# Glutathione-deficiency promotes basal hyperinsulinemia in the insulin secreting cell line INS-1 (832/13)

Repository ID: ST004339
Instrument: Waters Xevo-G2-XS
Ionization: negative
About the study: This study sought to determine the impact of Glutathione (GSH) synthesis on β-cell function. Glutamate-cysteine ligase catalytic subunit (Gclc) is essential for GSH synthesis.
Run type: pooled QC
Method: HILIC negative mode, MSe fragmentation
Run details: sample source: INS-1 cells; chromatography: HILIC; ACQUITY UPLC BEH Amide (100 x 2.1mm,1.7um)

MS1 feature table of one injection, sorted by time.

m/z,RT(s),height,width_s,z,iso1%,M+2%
387.118,379,1.9e4,4,-,-,-
386.118,379,1.4e4,3,-,-,-
397.147,379,1.3e4,4,-,-,-
385.133,379,1.3e4,4,-,-,-
507.215,379,1.0e4,4,-,-,-
434.142,379,8.1e3,5,-,-,-
302.060,379,8.0e3,4,-,-,-
593.250,379,7.4e3,9,-,-,-
477.163,379,5.7e3,4,-,-,-
472.205,379,5.5e3,4,-,-,-
418.146,379,5.2e3,4,-,-,-
478.160,379,4.6e3,7,-,-,-
501.211,379,4.0e3,3,-,-,-
396.149,379,3.8e3,4,-,-,-
278.124,379,2.7e3,9,-,-,-
109.040,379,2.7e3,10,-,-,-
494.167,379,2.6e3,11,-,-,-
609.257,379,2.4e3,10,-,-,-
222.098,380,1.7e4,6,-,-,-
571.235,380,1.0e4,7,-,-,-
181.025,380,3.3e3,10,-,-,-
349.094,380,2.9e3,5,-,-,-
280.101,381,4.7e4,10,-,-,-
293.098,381,1.7e4,5,-,-,-
596.192,381,1.4e4,7,-,-,-
324.094,381,1.3e4,5,-,-,-
466.171,381,7.5e3,4,-,-,-
301.072,381,6.5e3,7,-,-,-
248.076,381,3.9e3,9,-,-,-
196.072,381,3.4e3,9,-,-,-
643.254,381,2.6e3,7,-,-,-
1054.524,381,2.5e3,4,-,-,-
500.200,382,4.1e4,4,1,19,-
281.106,382,4.0e4,6,-,-,-
176.055,382,2.3e4,7,-,-,-
251.097,382,1.8e4,8,-,-,-
359.044,382,1.7e4,5,-,-,-
241.083,382,1.7e4,6,-,-,-
104.034,382,1.2e4,7,-,-,-
259.093,382,1.2e4,11,-,-,-
